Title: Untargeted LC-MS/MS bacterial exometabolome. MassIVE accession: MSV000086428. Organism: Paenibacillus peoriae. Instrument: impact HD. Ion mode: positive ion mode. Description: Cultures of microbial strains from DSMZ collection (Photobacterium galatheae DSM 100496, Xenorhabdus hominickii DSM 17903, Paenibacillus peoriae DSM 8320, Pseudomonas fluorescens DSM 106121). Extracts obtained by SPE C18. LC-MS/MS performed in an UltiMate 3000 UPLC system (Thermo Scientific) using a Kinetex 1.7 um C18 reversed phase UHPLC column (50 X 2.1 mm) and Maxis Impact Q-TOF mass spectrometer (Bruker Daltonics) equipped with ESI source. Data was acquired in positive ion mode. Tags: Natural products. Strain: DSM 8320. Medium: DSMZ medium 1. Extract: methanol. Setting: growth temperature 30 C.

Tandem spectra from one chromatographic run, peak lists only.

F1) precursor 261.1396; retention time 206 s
[(86.049,7), (98.932,10), (103.011,9), (105.028,8), (112.993,8), (114.001,6), (114.051,8), (116.947,10), (120.041,100), (121.045,8), (134.960,7), (152.973,5), (188.115,27), (216.113,5)]

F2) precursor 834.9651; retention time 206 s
[(229.130,14), (249.138,15), (258.089,18), (277.136,12), (360.179,13), (404.191,14), (405.204,26), (428.207,100), (429.209,38), (534.254,19), (826.462,22), (832.417,10), (833.422,20), (834.967,15)]

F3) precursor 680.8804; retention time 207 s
[(86.050,45), (110.030,18), (116.030,100), (183.121,28), (187.116,76), (211.119,45), (215.114,62), (229.132,28), (312.140,35), (326.194,36), (330.152,57), (607.318,23), (623.348,18), (680.881,21)]

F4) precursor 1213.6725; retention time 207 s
[(230.091,9), (337.209,11), (365.209,25), (366.211,6), (594.324,100), (595.327,29), (596.330,6), (609.339,13), (838.452,31), (839.455,13), (984.564,16), (985.567,9), (1001.515,10), (1213.673,57)]

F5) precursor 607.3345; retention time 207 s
[(70.014,15), (136.039,18), (183.120,20), (185.136,14), (213.135,13), (217.110,12), (229.132,76), (230.091,100), (231.094,12), (245.106,13), (268.146,21), (337.211,22), (365.208,21), (439.284,15)]

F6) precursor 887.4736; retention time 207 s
[(211.119,11), (229.133,32), (245.108,11), (337.209,28), (360.181,11), (365.208,44), (383.219,71), (384.223,13), (480.277,49), (481.282,14), (627.351,33), (628.356,12), (772.406,12), (887.474,100)]

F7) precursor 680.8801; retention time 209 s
[(86.049,30), (116.030,60), (183.121,31), (187.116,48), (211.119,37), (215.115,39), (229.132,100), (243.112,14), (312.141,20), (326.194,25), (330.153,34), (340.175,27), (439.284,33), (453.265,14)]

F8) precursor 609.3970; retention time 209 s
[(70.014,11), (136.040,4), (143.083,7), (171.083,6), (183.121,25), (211.119,13), (229.132,100), (230.092,6), (230.136,13), (268.147,37), (269.150,6), (353.245,6), (381.240,7), (439.285,10)]

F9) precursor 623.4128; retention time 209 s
[(183.121,30), (211.119,17), (229.132,100), (230.135,12), (282.163,30), (393.960,17), (413.969,14), (415.965,12), (439.284,13), (455.981,18), (475.989,21), (477.984,39), (540.004,96), (558.016,34)]

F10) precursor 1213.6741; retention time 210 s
[(229.131,15), (230.091,8), (337.210,13), (365.209,23), (588.370,8), (594.325,100), (595.327,31), (609.340,10), (838.450,28), (839.452,17), (984.563,15), (985.564,10), (1001.519,14), (1213.668,54)]

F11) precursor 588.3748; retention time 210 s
[(70.014,13), (86.049,24), (120.041,29), (183.120,57), (211.119,60), (217.109,67), (231.147,19), (245.107,100), (246.110,16), (324.214,20), (358.201,51), (441.301,17), (471.292,18), (588.374,25)]

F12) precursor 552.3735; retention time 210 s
[(70.014,8), (86.049,7), (183.120,37), (184.124,5), (211.119,49), (212.122,5), (229.132,100), (230.135,12), (306.203,3), (324.215,11), (342.226,5), (421.272,2), (439.285,4), (552.375,11)]

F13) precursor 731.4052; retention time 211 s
[(116.031,26), (183.120,9), (187.116,100), (188.119,12), (211.119,13), (215.115,49), (216.118,6), (229.132,8), (316.171,10), (326.193,12), (431.206,11), (607.319,7), (673.873,7), (731.405,9)]

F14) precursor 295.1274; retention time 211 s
[(70.013,6), (84.034,7), (84.993,3), (103.012,7), (110.030,8), (112.993,6), (116.947,4), (120.041,100), (121.045,9), (130.027,16), (131.034,5), (144.045,4), (222.104,13), (223.106,3)]

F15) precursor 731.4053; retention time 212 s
[(86.050,5), (116.031,25), (183.120,8), (187.116,100), (188.120,12), (211.119,13), (215.115,48), (217.057,7), (229.132,7), (316.172,8), (326.194,10), (431.207,11), (607.319,6), (731.406,5)]

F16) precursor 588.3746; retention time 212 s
[(86.049,25), (120.041,26), (183.120,58), (211.119,70), (217.109,64), (231.148,17), (245.107,100), (246.111,16), (263.120,37), (324.214,24), (358.201,54), (441.301,16), (471.291,19), (588.375,28)]

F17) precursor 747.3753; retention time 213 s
[(70.014,7), (86.050,8), (116.030,5), (211.119,5), (233.106,100), (234.109,17), (261.104,53), (262.108,9), (279.116,11), (372.181,12), (376.176,36), (377.179,9), (469.240,17), (604.316,7)]

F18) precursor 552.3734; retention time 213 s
[(70.014,16), (86.049,14), (110.031,8), (120.041,11), (129.065,7), (183.121,36), (211.119,51), (212.122,10), (229.132,100), (230.135,12), (324.216,9), (342.227,5), (439.286,5), (552.375,9)]

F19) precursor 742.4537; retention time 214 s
[(155.048,50), (183.121,66), (211.119,91), (231.148,29), (284.122,22), (302.134,26), (324.214,46), (399.193,36), (441.300,100), (442.304,27), (484.288,28), (512.284,35), (625.371,35), (742.454,53)]

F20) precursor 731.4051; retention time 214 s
[(116.030,25), (183.121,13), (187.116,100), (188.119,14), (211.120,21), (215.115,50), (217.058,8), (229.132,11), (263.122,12), (316.170,10), (326.195,13), (431.209,12), (527.277,11), (731.404,8)]

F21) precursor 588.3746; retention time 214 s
[(70.014,29), (86.049,35), (120.042,35), (183.120,74), (211.119,74), (217.109,62), (229.132,22), (231.148,17), (245.107,100), (263.120,56), (324.214,19), (358.201,46), (441.299,21), (588.378,21)]

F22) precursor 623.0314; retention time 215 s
[(229.132,7), (331.938,8), (351.948,5), (353.947,4), (393.961,12), (413.967,9), (415.964,10), (455.982,13), (475.988,18), (477.984,32), (540.003,76), (541.005,8), (558.015,27), (623.032,100)]

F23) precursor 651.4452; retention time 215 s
[(86.049,15), (120.042,9), (129.065,10), (183.121,35), (185.136,9), (211.118,26), (213.136,23), (229.132,100), (230.134,14), (263.119,10), (310.198,20), (337.093,11), (360.181,10), (439.287,18)]

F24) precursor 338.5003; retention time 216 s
[(70.014,25), (84.033,19), (110.030,100), (120.041,17), (129.064,35), (130.048,20), (147.078,38), (217.109,20), (226.131,10), (240.107,11), (244.144,91), (245.147,11), (248.130,10), (266.141,19)]

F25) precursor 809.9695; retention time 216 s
[(200.112,4), (228.111,3), (263.120,19), (264.122,3), (308.181,2), (360.180,100), (361.183,21), (362.187,3), (459.254,4), (638.351,4)]

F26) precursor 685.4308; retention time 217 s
[(183.121,79), (211.119,100), (217.110,55), (229.132,91), (231.146,27), (245.108,89), (263.120,54), (324.214,41), (342.170,46), (360.181,65), (441.301,61), (455.260,29), (473.269,27), (685.430,30)]

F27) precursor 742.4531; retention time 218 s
[(155.048,52), (183.121,60), (211.119,85), (231.148,28), (284.122,25), (302.133,28), (324.214,40), (399.193,35), (441.300,100), (442.304,25), (484.287,24), (512.283,31), (625.372,34), (742.454,43)]

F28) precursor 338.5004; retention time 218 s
[(70.014,24), (84.034,19), (110.030,100), (120.041,42), (129.064,32), (130.049,15), (146.062,82), (147.077,30), (192.075,98), (193.078,16), (217.109,19), (244.144,80), (245.149,13), (266.141,15)]

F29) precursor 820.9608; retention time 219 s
[(200.113,20), (228.111,12), (229.131,4), (263.120,19), (264.122,3), (360.181,100), (361.184,24), (362.185,3), (459.257,4), (527.796,3), (707.396,42), (707.898,33), (708.397,16), (708.902,5)]

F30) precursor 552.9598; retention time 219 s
[(70.014,12), (86.049,20), (116.030,9), (120.041,15), (141.067,16), (155.085,32), (183.084,19), (183.120,19), (200.112,100), (211.118,18), (228.112,11), (229.131,41), (263.121,10), (551.244,16)]

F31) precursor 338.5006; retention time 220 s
[(70.014,28), (84.034,19), (110.030,100), (120.042,37), (129.065,32), (130.049,20), (146.062,59), (147.078,39), (155.060,13), (192.074,68), (217.110,20), (226.105,12), (244.145,79), (266.142,17)]

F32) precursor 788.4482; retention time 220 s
[(86.049,31), (116.031,47), (183.120,20), (187.116,72), (197.102,40), (211.119,33), (215.115,100), (310.198,63), (326.194,39), (429.263,24), (544.295,19), (730.417,24), (730.918,24), (788.450,47)]

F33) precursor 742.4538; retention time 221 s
[(116.031,24), (155.049,27), (169.103,25), (183.120,48), (211.119,72), (213.135,100), (229.132,38), (231.148,18), (241.134,42), (324.216,24), (399.194,19), (441.300,45), (457.225,18), (512.281,21)]

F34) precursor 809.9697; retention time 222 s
[(200.113,4), (211.119,3), (229.131,11), (263.119,24), (264.125,4), (360.180,100), (361.183,22), (362.187,4), (439.285,3), (459.257,5), (638.353,5), (806.926,6), (807.428,7), (807.929,3)]

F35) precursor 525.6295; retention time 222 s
[(70.014,23), (86.049,50), (110.030,41), (116.031,100), (120.041,23), (142.088,14), (183.120,12), (187.116,77), (197.102,25), (215.114,43), (229.131,14), (251.130,11), (310.198,15), (494.232,11)]

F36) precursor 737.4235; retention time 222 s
[(86.049,10), (129.065,4), (183.121,10), (187.077,4), (187.116,9), (211.120,8), (215.115,10), (229.132,100), (230.135,9), (263.121,4), (330.154,5), (395.256,4), (439.286,12), (737.422,6)]

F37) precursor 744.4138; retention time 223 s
[(116.031,24), (169.103,14), (183.120,15), (197.102,14), (211.120,38), (213.135,100), (214.138,14), (229.131,27), (241.133,65), (326.194,26), (342.188,15), (441.302,18), (457.226,21), (742.455,18)]

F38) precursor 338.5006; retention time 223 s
[(70.014,19), (84.033,19), (110.030,100), (120.041,30), (129.064,34), (130.048,23), (146.062,39), (147.078,35), (192.074,47), (217.108,22), (226.131,12), (244.144,86), (266.142,18), (313.172,14)]

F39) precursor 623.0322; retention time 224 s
[(289.928,4), (331.940,8), (351.949,7), (393.961,16), (413.968,12), (415.964,14), (455.980,13), (457.977,5), (475.988,16), (477.984,27), (540.003,76), (541.004,10), (558.015,31), (623.032,100)]

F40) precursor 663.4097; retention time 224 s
[(70.014,6), (183.120,16), (197.101,2), (211.118,5), (229.132,100), (230.135,13), (239.118,4), (244.107,5), (322.162,27), (323.165,6), (341.169,4), (407.257,4), (435.251,4), (439.285,7)]

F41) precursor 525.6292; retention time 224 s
[(70.014,41), (86.050,66), (110.029,51), (116.030,100), (120.041,44), (129.064,25), (183.120,28), (187.116,87), (197.102,32), (215.117,70), (217.057,19), (227.082,19), (229.132,44), (310.195,19)]

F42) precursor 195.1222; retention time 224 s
[(68.993,9), (95.015,13), (96.023,19), (111.050,100), (112.053,6), (125.069,7), (132.921,3), (135.055,4), (137.034,4), (150.935,4), (153.068,16), (161.076,4), (165.072,5), (195.123,25)]

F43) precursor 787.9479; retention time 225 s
[(86.050,35), (116.031,40), (183.121,17), (187.116,100), (197.102,33), (211.119,31), (215.115,85), (229.131,88), (310.197,45), (326.193,30), (429.264,18), (544.296,12), (730.920,13), (787.946,24)]

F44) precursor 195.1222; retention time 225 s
[(68.993,5), (90.902,4), (95.015,16), (96.023,26), (111.050,100), (112.054,9), (125.068,15), (132.921,5), (135.053,6), (137.035,5), (150.936,17), (153.069,22), (165.075,5), (195.122,28)]

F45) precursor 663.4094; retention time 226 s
[(70.014,9), (120.042,4), (183.121,20), (211.120,5), (229.132,100), (230.135,15), (239.119,5), (244.109,7), (322.162,29), (323.162,6), (341.169,8), (407.256,5), (435.252,5), (439.284,7)]

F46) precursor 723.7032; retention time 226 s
[(120.041,30), (205.093,63), (212.114,30), (226.097,30), (229.132,41), (269.087,34), (323.157,73), (397.155,32), (485.237,36), (527.279,100), (528.281,51), (673.348,35), (720.378,38), (721.387,34)]

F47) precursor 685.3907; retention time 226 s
[(86.049,6), (110.032,6), (120.042,7), (129.065,5), (136.039,5), (211.119,8), (229.132,10), (263.121,8), (331.150,6), (360.180,20), (361.184,5), (572.304,20), (573.308,7), (685.390,100)]

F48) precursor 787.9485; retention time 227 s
[(70.014,18), (86.049,35), (116.030,39), (187.116,100), (197.101,40), (200.112,23), (211.119,30), (215.114,93), (229.132,99), (310.196,38), (326.193,35), (429.261,17), (544.295,19), (787.949,22)]

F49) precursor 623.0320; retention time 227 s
[(211.155,7), (230.091,16), (239.154,6), (331.940,6), (393.961,13), (413.968,9), (415.963,12), (455.981,13), (475.988,16), (477.985,28), (540.004,73), (541.005,8), (558.013,27), (623.032,100)]

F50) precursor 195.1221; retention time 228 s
[(68.993,12), (72.885,4), (90.901,4), (95.015,10), (96.024,11), (111.050,100), (112.055,7), (125.069,9), (132.922,14), (135.054,11), (150.935,23), (153.068,20), (177.111,5), (195.121,17)]

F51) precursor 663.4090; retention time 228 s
[(70.013,30), (112.072,26), (120.041,41), (183.122,30), (229.130,100), (233.106,100), (244.107,66), (259.160,72), (261.104,81), (263.118,42), (287.156,67), (322.162,25), (341.170,97), (376.177,50)]

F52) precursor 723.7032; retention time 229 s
[(120.042,47), (205.092,61), (212.114,24), (226.096,30), (323.157,42), (395.217,26), (410.194,23), (430.221,36), (485.240,23), (527.279,100), (528.288,31), (673.345,30), (682.353,35), (682.852,34)]

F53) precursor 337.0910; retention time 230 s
[(70.014,20), (84.033,21), (110.030,100), (111.033,8), (120.042,12), (129.064,22), (130.049,13), (147.079,20), (215.961,7), (217.109,9), (226.131,7), (240.109,6), (244.144,33), (266.142,9)]

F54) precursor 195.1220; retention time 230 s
[(68.994,11), (70.907,9), (95.013,9), (96.022,21), (98.930,12), (111.050,100), (112.053,8), (132.921,31), (137.032,9), (138.032,13), (148.942,12), (150.935,40), (153.069,14), (195.122,26)]

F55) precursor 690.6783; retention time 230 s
[(70.014,20), (120.041,26), (195.085,21), (226.093,22), (229.133,16), (263.121,20), (269.089,22), (278.133,16), (323.156,24), (331.147,39), (428.206,100), (429.210,23), (673.344,22), (682.351,28)]

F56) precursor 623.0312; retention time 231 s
[(331.939,8), (351.947,7), (393.961,17), (413.969,9), (415.965,10), (455.980,13), (457.978,4), (475.989,17), (477.983,27), (478.984,4), (540.003,79), (541.004,10), (558.014,28), (623.033,100)]

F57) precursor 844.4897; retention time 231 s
[(86.049,9), (187.117,12), (197.102,10), (215.114,21), (229.132,100), (230.135,12), (310.198,12), (429.265,7), (439.286,6), (544.296,5), (625.358,3), (643.368,3), (689.441,4), (844.491,11)]

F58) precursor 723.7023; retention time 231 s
[(118.046,20), (120.041,33), (205.092,53), (269.087,27), (278.132,19), (323.156,55), (380.160,25), (430.217,22), (485.237,37), (526.260,20), (527.279,100), (528.278,30), (682.359,26), (682.853,19)]

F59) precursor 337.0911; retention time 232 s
[(70.014,18), (84.033,18), (110.030,100), (111.033,7), (120.042,9), (129.064,21), (130.048,14), (147.078,25), (155.059,7), (215.962,7), (217.110,9), (244.145,37), (266.141,11), (313.172,7)]

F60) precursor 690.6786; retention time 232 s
[(120.043,24), (217.057,10), (226.098,10), (229.131,14), (263.121,24), (269.088,13), (296.145,10), (323.156,15), (331.148,34), (428.206,100), (429.210,20), (673.342,12), (682.356,10), (682.856,12)]

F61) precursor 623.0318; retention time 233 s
[(331.938,7), (351.947,5), (353.945,4), (393.961,14), (413.968,10), (415.963,10), (455.981,14), (457.977,5), (475.988,16), (477.983,27), (540.002,77), (541.006,10), (558.014,27), (623.032,100)]

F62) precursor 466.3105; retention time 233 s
[(110.030,13), (158.050,24), (199.122,18), (209.107,18), (211.121,16), (213.138,23), (227.119,27), (227.156,18), (241.173,13), (319.228,36), (337.240,92), (338.243,24), (412.276,100), (413.281,33)]

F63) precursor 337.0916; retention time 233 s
[(70.014,14), (83.996,4), (84.034,16), (110.030,100), (120.041,12), (129.065,22), (130.049,11), (139.087,6), (147.078,21), (155.059,6), (215.961,4), (217.109,9), (244.145,28), (266.143,7)]

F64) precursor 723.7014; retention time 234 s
[(120.041,43), (205.092,80), (212.113,27), (226.094,30), (269.091,22), (278.134,24), (323.156,58), (397.158,25), (430.223,22), (485.238,26), (527.278,100), (528.279,27), (674.351,24), (682.349,27)]

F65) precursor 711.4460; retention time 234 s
[(96.036,19), (120.042,16), (136.039,16), (146.061,25), (183.121,19), (211.118,24), (229.132,26), (243.127,90), (244.132,18), (271.126,84), (441.298,15), (481.274,37), (594.363,26), (711.446,100)]

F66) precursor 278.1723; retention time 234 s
[(91.008,47), (105.027,59), (117.030,73), (129.032,27), (155.053,43), (178.048,26), (179.056,38), (191.058,100), (192.064,30), (204.067,30), (205.075,56), (218.085,76), (233.110,88), (278.173,40)]

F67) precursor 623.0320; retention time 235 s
[(289.927,5), (331.939,6), (351.949,6), (393.961,15), (413.967,12), (415.964,11), (455.980,12), (457.977,4), (475.987,17), (477.984,27), (540.003,80), (541.005,9), (558.013,24), (623.032,100)]

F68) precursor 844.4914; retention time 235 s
[(86.049,18), (183.120,7), (187.117,18), (197.101,10), (215.115,23), (229.132,100), (230.133,15), (310.195,12), (429.223,6), (429.264,10), (439.284,15), (689.438,5), (821.418,5), (844.498,14)]

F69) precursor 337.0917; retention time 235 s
[(70.014,21), (83.996,5), (84.033,22), (110.030,100), (120.042,14), (129.065,16), (130.048,15), (147.079,20), (155.060,7), (217.110,10), (244.145,28), (248.131,5), (249.113,6), (266.140,10)]

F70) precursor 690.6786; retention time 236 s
[(120.041,31), (136.040,15), (226.096,30), (263.117,24), (269.088,15), (323.158,31), (331.149,45), (380.159,17), (428.207,100), (429.210,32), (533.767,15), (673.345,19), (682.350,19), (682.855,17)]

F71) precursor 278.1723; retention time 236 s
[(91.008,52), (105.027,66), (117.030,67), (155.052,45), (178.048,27), (179.056,40), (191.058,100), (192.063,30), (203.059,28), (204.067,31), (205.075,56), (218.085,75), (233.110,85), (278.173,42)]

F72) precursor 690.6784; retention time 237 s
[(70.013,14), (86.050,12), (120.041,28), (195.086,14), (263.120,24), (269.089,15), (323.158,22), (331.149,36), (395.226,15), (428.208,100), (429.207,20), (485.234,18), (624.317,13), (673.346,13)]

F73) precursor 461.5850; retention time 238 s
[(70.014,23), (72.029,13), (86.048,11), (110.029,100), (115.047,12), (118.046,19), (129.067,14), (183.083,22), (226.095,21), (229.095,26), (231.101,16), (235.095,30), (456.258,31), (456.763,15)]

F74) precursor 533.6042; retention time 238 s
[(70.014,32), (102.011,13), (110.030,41), (116.030,100), (120.043,13), (129.064,27), (136.039,27), (169.101,31), (197.102,12), (226.132,45), (227.080,54), (229.133,14), (266.143,22), (526.240,15)]

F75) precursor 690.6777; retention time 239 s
[(120.041,36), (195.087,23), (212.113,21), (226.097,18), (229.130,17), (263.121,18), (323.155,32), (331.149,45), (395.218,19), (397.151,20), (428.206,100), (429.210,27), (485.237,23), (485.739,18)]

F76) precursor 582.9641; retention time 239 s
[(70.014,22), (110.029,28), (120.040,16), (129.064,17), (169.103,26), (197.100,15), (226.133,18), (229.132,22), (245.107,16), (259.162,16), (263.120,100), (264.121,30), (266.142,15), (526.240,19)]

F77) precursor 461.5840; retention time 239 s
[(70.014,36), (72.030,21), (86.050,18), (110.029,100), (118.046,22), (120.041,15), (129.064,25), (226.096,17), (229.096,40), (229.132,15), (231.101,21), (235.098,26), (251.128,16), (456.259,41)]

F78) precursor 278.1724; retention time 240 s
[(91.009,52), (105.028,64), (117.030,81), (129.032,26), (155.053,45), (178.048,34), (179.055,47), (191.058,100), (203.059,32), (204.066,38), (205.075,61), (218.084,92), (233.110,95), (278.173,48)]

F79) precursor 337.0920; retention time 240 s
[(70.014,19), (84.033,21), (110.030,100), (120.041,17), (129.065,18), (130.049,15), (147.078,24), (155.059,10), (184.080,6), (217.109,10), (244.144,32), (248.130,7), (266.143,7), (337.092,6)]

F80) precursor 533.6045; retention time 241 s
[(70.013,27), (102.011,18), (110.029,39), (116.030,100), (129.065,43), (136.039,25), (169.102,39), (226.133,33), (227.080,63), (229.130,19), (248.130,22), (266.144,22), (395.191,19), (526.237,21)]

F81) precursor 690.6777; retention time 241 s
[(110.029,18), (120.042,39), (195.084,22), (212.115,17), (226.096,25), (278.130,19), (323.156,20), (331.147,36), (395.213,17), (428.207,100), (429.209,27), (485.236,24), (526.265,21), (682.359,28)]

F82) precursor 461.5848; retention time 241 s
[(70.013,28), (83.998,16), (110.030,100), (115.046,15), (118.048,32), (129.064,32), (183.085,15), (229.098,31), (235.096,26), (244.142,23), (266.097,17), (316.947,17), (456.261,16), (456.767,19)]

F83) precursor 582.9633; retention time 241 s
[(70.014,16), (86.050,11), (110.028,15), (120.042,12), (129.065,15), (169.102,20), (197.102,11), (226.131,10), (229.132,10), (263.119,100), (264.119,12), (326.159,11), (395.199,8), (526.242,12)]

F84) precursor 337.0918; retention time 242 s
[(70.014,25), (84.033,25), (110.030,100), (111.033,11), (120.041,17), (129.065,19), (130.049,15), (147.078,26), (155.059,6), (217.109,14), (240.108,6), (244.145,35), (248.129,6), (266.142,10)]

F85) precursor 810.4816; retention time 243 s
[(70.013,6), (183.120,38), (211.118,11), (229.132,100), (230.137,13), (372.183,14), (439.285,21), (440.287,5), (441.240,7), (469.241,43), (470.242,6), (554.334,8), (582.327,14), (583.331,7)]

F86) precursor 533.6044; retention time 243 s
[(70.015,27), (83.997,16), (110.030,66), (116.030,100), (120.042,18), (129.064,41), (136.040,21), (169.104,17), (226.132,29), (227.080,34), (245.103,14), (266.145,19), (326.158,21), (371.679,28)]

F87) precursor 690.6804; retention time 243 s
[(120.042,19), (195.088,14), (212.117,21), (226.096,27), (234.085,14), (263.117,18), (269.088,18), (278.133,14), (323.156,20), (331.145,48), (428.207,100), (429.209,24), (485.235,15), (673.345,21)]

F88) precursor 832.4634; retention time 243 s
[(86.049,3), (120.044,5), (129.063,3), (147.039,2), (154.951,3), (217.060,3), (229.132,6), (244.110,4), (245.098,3), (323.159,4), (341.167,2), (428.203,4), (719.378,7), (832.464,100)]

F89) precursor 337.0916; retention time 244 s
[(70.014,20), (84.033,16), (110.030,100), (111.032,6), (120.041,12), (129.065,21), (130.048,12), (147.079,20), (155.060,10), (215.960,6), (217.108,12), (244.144,37), (248.129,7), (266.144,13)]

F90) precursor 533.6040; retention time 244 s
[(70.014,24), (110.030,63), (116.030,100), (129.065,57), (136.041,28), (169.105,26), (197.104,20), (226.134,44), (227.080,51), (266.141,26), (326.155,18), (371.675,17), (395.196,17), (526.244,27)]

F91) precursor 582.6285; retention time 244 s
[(70.013,18), (84.034,12), (110.029,39), (120.042,12), (129.065,42), (166.055,17), (169.104,12), (217.109,13), (226.131,25), (227.134,12), (263.118,100), (264.122,21), (266.141,21), (326.154,24)]
